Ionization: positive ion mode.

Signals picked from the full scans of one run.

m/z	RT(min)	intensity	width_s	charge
142.980	10.86	1.2e1	5	-
102.094	10.88	1.1e1	3	-
391.280	10.88	7.1e0	4	-
236.953	10.89	1.4e1	4	-
112.961	10.89	1.2e1	7	-
130.967	10.90	5.3e1	4	-
519.327	10.91	9.1e0	7	-
101.043	10.93	1.1e1	5	-
234.940	10.93	5.1e0	5	-
119.061	10.93	5.1e0	5	-
714.573	10.93	4.1e0	3	-
115.973	10.95	9.1e0	4	-
130.971	10.96	5.7e1	12	-
258.893	10.96	2.4e1	4	-
117.958	10.97	7.1e0	5	-
101.072	10.98	2.8e1	4	-
101.509	10.98	8.1e0	7	-
174.963	10.98	5.1e0	4	-
236.943	10.98	1.3e1	4	-
109.517	10.98	6.1e0	2	-
130.973	11.00	5.6e1	4	-
126.974	11.00	7.1e0	8	-
299.895	11.00	4.1e0	3	-
141.966	11.01	5.7e1	6	-
143.964	11.01	2.7e1	6	-
110.520	11.01	1.2e1	2	-
102.034	11.03	1.8e1	6	-
156.976	11.03	1.8e1	5	-
169.978	11.03	1.5e1	6	-
149.957	11.05	8.4e0	4	-
111.976	11.06	1.1e1	8	-
111.524	11.09	4.6e1	5	-
184.989	11.12	7.4e1	4	-
130.968	11.12	4.8e1	10	-
100.514	11.12	4.2e1	13	-
100.019	11.13	1.3e1	4	-
111.525	11.15	4.0e1	3	-
186.000	11.16	1.0e1	5	-
270.896	11.16	6.1e0	6	-
111.779	11.16	5.1e0	4	-
142.980	11.17	6.1e0	4	-
141.965	11.18	5.9e1	3	-
100.509	11.18	4.4e1	7	-
154.997	11.18	1.8e1	4	-
114.016	11.18	1.3e1	5	-
186.971	11.19	9.1e1	8	-
165.988	11.19	2.0e1	5	-
125.974	11.19	1.0e1	4	-
101.508	11.20	7.1e0	4	-
188.007	11.20	5.1e0	3	-
182.981	11.21	5.5e1	4	-
101.015	11.22	8.1e0	3	-
143.964	11.23	3.5e1	4	-
286.899	11.23	9.1e0	5	-
100.515	11.25	3.8e1	9	-
236.939	11.25	1.0e1	5	-
139.996	11.25	2.7e1	3	-
141.969	11.26	6.6e1	10	-
113.519	11.26	6.1e0	4	-
113.974	11.27	2.9e1	5	-
125.973	11.27	9.1e0	6	-
141.002	11.28	2.7e1	6	-
112.968	11.29	9.4e0	4	-
110.022	11.30	7.5e1	47	-
184.993	11.31	8.3e1	7	-
141.961	11.32	5.4e1	6	1
102.092	11.32	8.1e0	5	-
144.995	11.34	8.1e0	3	-
140.997	11.35	2.3e1	4	-
185.984	11.35	1.6e1	6	-
182.984	11.36	5.8e1	4	-
101.060	11.37	1.2e1	5	-
101.013	11.37	7.1e0	2	-
186.966	11.38	9.6e1	11	-
140.968	11.38	1.1e1	4	-
102.106	11.38	6.1e0	5	-
111.520	11.39	4.4e1	4	-
125.966	11.39	9.1e0	4	-
155.982	11.42	4.3e0	5	-
128.960	11.44	2.3e1	7	-
166.991	11.44	7.1e0	4	-
130.968	11.46	3.8e1	4	-
130.010	11.46	1.5e1	6	-
110.022	11.47	7.7e1	17	-
100.514	11.47	3.8e1	3	-
129.049	11.47	1.2e1	3	-
245.873	11.47	8.1e0	4	-
100.011	11.47	1.2e1	6	-
159.991	11.47	9.1e0	5	-
242.901	11.47	8.1e0	6	-
111.772	11.48	3.0e0	3	-
112.524	11.49	2.8e1	5	-
159.961	11.50	1.2e1	4	-
126.976	11.51	7.9e0	3	-
112.111	11.51	7.1e0	5	-
102.514	11.52	9.4e0	7	-
230.941	11.52	7.1e0	6	-
479.348	11.53	8.1e0	3	-
190.987	11.53	7.1e0	9	-
128.959	11.54	2.2e1	6	-
184.989	11.56	8.7e1	2	-
139.996	11.59	3.5e1	4	-
130.970	11.59	3.4e1	5	-
113.019	11.59	2.8e1	7	-
130.975	11.60	4.6e1	7	-
159.976	11.60	1.8e1	6	-
128.954	11.60	1.3e1	3	-
102.029	11.62	1.3e1	6	-
224.979	11.62	8.1e0	4	-
169.981	11.63	1.4e1	4	-
139.023	11.64	1.4e1	7	-
142.992	11.64	7.6e0	4	-
520.351	11.64	8.0e1	8	-
102.093	11.64	8.1e0	4	-
147.986	11.65	7.6e0	4	-
148.974	11.65	7.1e0	4	-
306.898	11.65	6.5e0	5	-
113.521	11.65	5.9e0	3	-
199.977	11.66	6.9e0	4	-
110.022	11.67	7.4e1	17	-
113.968	11.67	2.9e1	7	-
141.001	11.67	2.4e1	3	-
101.520	11.67	9.1e0	3	-
203.039	11.68	5.4e0	4	-
112.248	11.68	3.0e0	3	-
181.971	11.68	2.2e0	5	-
108.032	11.69	4.1e0	8	-
111.525	11.69	6.0e1	41	-
125.997	11.69	6.6e0	5	-
101.506	11.69	6.1e0	5	-
149.953	11.70	1.3e1	4	-
128.958	11.71	2.1e1	3	-
519.172	11.71	6.1e0	4	-
186.973	11.72	9.4e1	8	-
494.799	11.72	4.1e0	5	-
184.993	11.73	9.4e1	6	-
142.997	11.73	1.3e1	4	-
141.967	11.74	7.9e1	7	-
145.924	11.74	4.9e0	4	-
111.980	11.75	1.4e1	4	-
108.966	11.76	5.1e0	4	-
113.966	11.78	2.3e1	6	-
172.969	11.78	1.2e1	4	-
130.969	11.79	3.8e1	7	-
115.973	11.79	1.0e1	5	-
100.512	11.80	5.1e1	32	-
101.509	11.80	9.1e0	4	-
139.995	11.80	2.5e1	4	-
243.886	11.80	1.6e1	15	-
178.987	11.80	9.4e0	6	-
109.028	11.80	6.1e0	6	-
102.506	11.80	5.1e0	8	-
172.983	11.82	1.8e1	3	-
184.993	11.83	9.6e1	4	-
117.961	11.83	6.1e0	5	-
241.881	11.85	2.4e1	9	-
149.980	11.86	1.2e1	5	-
114.022	11.86	1.2e1	5	-
128.958	11.87	1.8e1	3	-
313.237	11.88	3.9e1	3	-
145.950	11.88	1.7e1	6	-
223.994	11.90	5.1e1	8	-
110.518	11.91	1.1e1	3	-
124.958	11.91	7.4e0	8	-
139.023	11.91	1.2e1	3	-
141.966	11.92	7.3e1	8	-
113.969	11.92	3.4e1	5	-
112.093	11.92	4.4e0	6	-
186.972	11.95	7.5e1	4	-
223.991	11.95	4.7e1	3	-
165.995	11.95	2.3e1	3	-
126.972	11.95	1.4e1	7	-
112.521	11.96	3.4e1	4	-
295.889	11.98	4.1e0	4	-
379.315	12.01	2.1e1	4	-
459.342	12.01	1.8e1	7	-
147.967	12.01	1.2e1	4	-
114.021	12.01	1.0e1	3	-
110.974	12.01	8.1e0	4	-
166.979	12.01	7.2e0	6	-
366.326	12.02	1.5e1	4	-
113.020	12.02	3.9e1	17	-
100.019	12.02	1.7e1	3	-
125.966	12.02	1.2e1	3	-
112.518	12.03	3.6e1	4	-
110.519	12.03	9.1e0	4	-
467.344	12.05	9.1e0	5	-
401.301	12.06	9.0e1	4	-
577.413	12.06	1.3e1	5	-
100.014	12.07	1.7e1	5	-
125.998	12.07	4.7e0	5	-
130.973	12.08	3.0e1	6	-
158.007	12.08	1.9e1	6	-
328.255	12.08	8.1e0	4	-
484.421	12.09	1.5e1	5	-
108.022	12.09	1.0e1	8	-
130.014	12.10	1.0e1	3	-
111.521	12.11	4.8e1	4	-
200.009	12.11	7.1e0	3	-
110.521	12.12	1.0e1	3	-
